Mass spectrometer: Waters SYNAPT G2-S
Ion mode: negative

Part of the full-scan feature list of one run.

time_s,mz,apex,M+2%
665,109.933,4.6e2,-
668,377.160,6.8e2,-
670,509.221,2.9e2,-
670,147.067,2.7e2,-
672,279.163,3.7e3,-
672,319.157,8.0e2,-
672,836.588,3.6e2,-
672,547.016,2.7e2,-
673,296.947,3.0e2,-
675,326.185,2.5e2,-
678,422.978,4.7e2,-
678,595.289,2.8e2,-
678,183.012,2.6e2,-
678,145.051,2.6e2,-
679,529.065,3.8e2,-
680,297.152,4.6e3,6
680,218.996,5.0e2,-
680,421.187,3.8e2,-
680,339.202,2.9e2,-
680,180.973,2.9e2,-
680,365.139,2.8e2,-
684,144.923,4.4e2,-
684,228.979,2.8e2,-
685,397.332,5.7e2,-
686,836.586,3.0e2,-
687,525.036,4.4e2,-
690,200.497,3.8e2,-
690,349.001,3.2e2,-
690,248.961,2.6e2,-
691,397.226,3.6e3,-
691,389.160,3.0e2,-
692,321.173,3.6e3,8
692,140.939,8.0e2,-
692,411.220,4.3e2,-
692,136.891,2.5e2,-
694,323.189,1.0e3,-
694,489.210,3.6e2,-
696,361.166,1.2e3,-
696,377.139,3.9e2,-
696,399.193,3.6e2,-
696,489.215,2.8e2,-
697,441.252,1.7e3,-
697,133.051,2.7e2,-
697,296.174,2.6e2,-
698,106.040,3.2e2,-
699,168.988,3.9e2,-
701,485.279,1.3e3,-
705,529.305,7.1e2,-
705,121.029,4.3e2,-
705,341.140,3.0e2,-
705,573.331,2.8e2,-
706,131.035,3.7e2,-
706,391.224,2.7e2,-
708,197.950,2.6e2,-
709,367.215,6.3e2,-
709,183.011,3.6e2,-
709,321.208,3.0e2,-
710,147.067,3.8e2,-
711,323.170,2.6e2,-
712,640.624,3.5e2,-
713,379.156,7.2e2,-
713,483.271,4.8e2,-
717,525.037,3.8e2,-
717,695.550,2.8e2,-
719,130.040,3.9e2,-
720,411.240,3.8e2,-
720,405.193,2.7e2,-
720,465.302,2.6e2,-
721,411.243,4.7e2,-
721,308.198,2.9e2,-
721,381.176,2.8e2,-
722,218.986,3.9e2,-
722,183.951,2.5e2,-
724,307.194,1.4e3,-
724,205.013,4.6e2,-
727,455.268,3.5e2,-
728,248.960,2.8e2,-
729,415.225,7.1e2,-
729,200.990,6.0e2,-
729,147.068,2.8e2,-
733,266.151,3.8e2,-
733,168.002,3.2e2,-
737,381.232,2.8e3,-
737,449.221,2.9e2,-
739,471.241,2.9e2,-
740,336.910,3.0e2,-
741,327.185,7.3e2,-
741,178.051,2.9e2,-
742,836.583,2.9e2,-
743,168.003,4.5e2,-
743,135.970,3.8e2,-
746,109.934,3.9e2,-
746,183.950,3.1e2,-
747,351.223,2.9e2,-
748,349.002,2.5e2,-
749,393.171,5.9e2,-
749,351.221,4.9e2,-
751,425.258,1.1e3,-
751,695.547,2.6e2,-
753,425.364,6.4e2,-
753,471.245,3.1e2,-
756,321.211,1.9e3,-
756,353.142,3.2e2,-
756,316.950,2.7e2,-
759,296.947,3.5e2,-
760,483.273,6.5e2,-
760,228.008,3.4e2,-
760,120.056,3.3e2,-
761,381.174,2.8e2,-
763,349.205,5.3e2,-
764,469.284,4.3e2,-
766,189.039,7.7e2,-
766,151.012,4.0e2,-
766,349.002,3.6e2,-
766,362.239,2.9e2,-
766,439.254,2.6e2,-
769,433.233,2.7e2,-
773,440.957,3.0e2,-
773,513.305,2.9e2,-
775,395.249,3.2e2,-
779,208.990,2.7e2,-
780,131.035,3.6e2,-
781,106.041,2.9e2,-
781,356.161,2.6e2,-
782,433.238,3.1e2,-
783,439.378,4.4e2,-
783,365.235,4.1e2,-
784,424.981,3.6e2,-
787,106.040,4.0e2,-
788,481.426,4.3e2,-
791,120.055,4.8e2,-
794,397.224,3.3e2,-
796,339.199,3.6e3,-
796,266.149,3.4e2,-
797,454.974,1.7e3,-
797,483.272,8.0e2,-
797,309.173,7.8e2,-
797,248.973,2.9e2,-
799,349.002,5.0e3,-
799,306.920,4.9e3,-
799,165.999,4.8e3,-
799,258.991,4.0e3,-
799,335.022,3.9e3,-
799,268.037,3.9e3,-
799,215.001,3.6e3,-
799,438.979,3.5e3,-
799,336.029,3.3e3,-
799,206.985,3.3e3,-
799,333.007,3.1e3,-
799,336.909,3.1e3,-
799,228.010,2.9e3,-
799,428.958,2.9e3,-
799,377.069,2.9e3,-
799,367.012,2.2e3,-
799,351.053,2.1e3,-
799,121.029,2.0e3,-
799,167.007,1.9e3,-
799,402.997,1.8e3,-
799,352.025,1.8e3,-
799,529.066,1.5e3,-
799,208.992,1.5e3,-
799,412.962,1.3e3,-
799,176.012,1.2e3,-
799,125.023,1.2e3,-
799,222.980,1.2e3,-
799,343.025,1.2e3,-
799,179.882,1.2e3,-
799,119.049,1.2e3,-
799,253.050,1.1e3,-
799,236.007,1.1e3,-
799,183.002,1.1e3,-
799,479.010,1.1e3,-
799,525.035,9.6e2,-
799,393.065,9.2e2,-
799,358.999,9.0e2,-
799,452.993,8.8e2,-
799,364.996,8.7e2,-
799,500.992,8.7e2,-
799,446.059,8.3e2,-
799,220.991,8.3e2,-
799,367.047,8.2e2,-
799,214.982,8.2e2,-
799,203.972,7.9e2,-
799,468.950,7.8e2,-
799,472.943,7.4e2,-
799,541.028,6.7e2,-
799,168.988,6.6e2,-
799,432.042,6.3e2,-
799,221.973,6.2e2,-
799,135.970,5.3e2,-
799,123.008,5.0e2,-
799,230.996,4.3e2,-
799,296.947,4.3e2,-
800,280.973,1.1e3,-
800,396.889,7.0e2,-
800,412.863,6.4e2,-
800,129.976,5.7e2,-
800,283.986,3.4e2,-
801,180.972,2.3e3,-
801,595.288,1.4e3,-
801,186.929,7.6e2,-
801,270.891,5.8e2,-
801,171.957,5.6e2,-
801,599.321,4.4e2,-
803,322.886,2.5e3,-
803,232.891,1.3e3,-
803,452.845,1.1e3,-
803,276.881,8.8e2,-
803,102.971,3.6e2,-
804,130.966,4.3e3,-
804,146.961,1.2e3,-
804,212.983,4.0e2,-
806,446.233,2.6e2,-
807,294.884,2.9e2,-
808,258.992,8.8e2,-
808,200.880,2.6e2,-
809,529.066,1.2e3,-
809,248.900,5.7e2,-
809,525.034,5.2e2,-
809,166.000,2.6e2,-
811,401.000,7.4e2,-
811,541.029,3.8e2,-
811,205.978,3.1e2,-
811,199.006,3.1e2,-
812,321.043,2.5e3,-
812,218.997,1.3e3,-
812,422.983,1.1e3,-
812,200.995,7.6e2,-
812,160.018,6.3e2,-
812,320.036,5.9e2,-
812,207.994,5.7e2,-
812,164.927,5.5e2,-
812,204.980,4.8e2,-
812,200.986,4.5e2,-
812,121.029,4.0e2,-
812,349.003,3.4e2,-
812,136.922,3.3e2,-
812,306.919,3.2e2,-
812,301.156,2.7e2,-
812,166.925,2.6e2,-
813,170.884,3.0e2,-
814,160.842,1.2e3,-
814,186.856,1.0e3,-
814,411.978,8.2e2,-
814,162.839,8.0e2,-
814,208.897,3.8e2,-
814,173.997,3.0e2,-
815,180.923,8.4e2,-
815,188.853,4.9e2,-
815,310.860,3.6e2,-
816,276.897,3.4e2,-
817,182.921,7.3e2,-
817,294.829,2.6e2,-
818,150.915,7.8e2,-
818,326.843,7.8e2,-
818,240.911,3.8e2,-
819,190.928,3.0e3,-
819,146.938,1.5e3,-
819,194.905,1.0e3,-
819,340.836,7.6e2,-
819,340.819,3.3e2,-
819,478.791,2.9e2,-
820,336.858,1.2e3,-
820,228.955,4.9e2,-
820,234.912,4.5e2,-
820,282.853,4.2e2,-
820,562.691,2.6e2,-
821,320.886,1.2e3,10
821,102.948,1.1e3,-
821,228.979,8.8e2,-
821,150.899,4.1e2,-
821,166.910,3.8e2,-
821,171.957,2.7e2,-
821,556.734,2.6e2,-
821,226.917,2.6e2,-
823,230.977,5.2e2,-
823,338.857,3.8e2,-
824,342.815,1.8e3,-
824,298.825,1.2e3,-
824,416.758,6.1e2,-
824,262.858,4.6e2,-
824,194.889,2.6e2,-
825,196.885,3.3e3,-
825,307.856,5.1e2,-
825,263.866,4.7e2,-
825,346.793,4.1e2,-
825,631.188,3.0e2,-
825,193.885,2.8e2,-
826,348.771,9.5e2,-
826,313.810,3.9e2,-
826,410.803,3.9e2,-
826,304.782,2.9e2,-
826,341.818,2.7e2,-
826,494.700,2.6e2,-
827,400.733,4.9e2,-
827,344.818,3.6e2,-
828,264.872,6.5e2,-
828,154.892,5.1e2,-
828,151.886,3.3e2,-
828,384.760,3.3e2,-
828,393.769,3.2e2,-
828,343.818,2.9e2,-
828,320.777,2.8e2,-
828,459.744,2.7e2,-
829,168.889,3.0e3,-
829,286.802,4.1e2,-
829,239.902,3.3e2,-
829,400.786,2.6e2,-
829,101.940,2.6e2,-
830,344.813,5.0e2,-
830,198.881,4.1e2,-
831,248.846,3.1e3,-
831,332.799,6.8e2,-
831,272.827,5.6e2,-
831,248.901,3.8e2,-
831,170.889,3.6e2,-
831,350.769,3.3e2,-
832,154.896,4.1e2,-
832,268.833,2.8e2,-
833,270.829,2.9e3,-
833,250.844,7.5e2,-
833,145.930,6.8e2,-
833,384.762,4.6e2,-
833,151.898,3.0e2,-
833,365.807,2.9e2,-
833,234.871,2.8e2,-
836,393.772,3.2e2,-
838,154.891,4.5e2,-
839,390.777,3.2e2,-
839,243.843,2.5e2,-
840,197.892,5.2e2,-
840,186.929,4.6e2,-
840,370.796,2.7e2,-
841,346.814,1.9e3,-
842,368.795,1.0e3,-
842,167.882,3.4e2,-
842,235.925,3.1e2,-
843,151.887,3.7e2,-
844,133.930,2.8e2,-
844,348.773,2.6e2,-
844,466.757,2.6e2,-
846,348.812,5.7e2,-
846,450.788,2.8e2,-
849,466.764,3.6e2,-
849,174.936,3.2e2,-
849,271.833,3.1e2,-
850,287.830,6.4e2,-
850,249.835,5.7e2,-
851,271.837,4.0e2,-
853,322.843,2.9e2,-
854,245.844,4.7e2,-
859,345.806,8.6e2,-
859,174.937,2.8e2,-
859,365.809,2.7e2,-
861,488.746,3.0e2,-
862,291.865,2.8e2,-
866,450.791,5.5e2,-
867,503.705,3.9e2,-
867,487.736,3.4e2,-
875,369.786,2.5e2,-
880,472.773,3.0e2,-
881,352.824,8.4e2,-
882,358.840,4.2e2,-
887,365.807,2.7e2,-
888,218.885,2.6e2,-
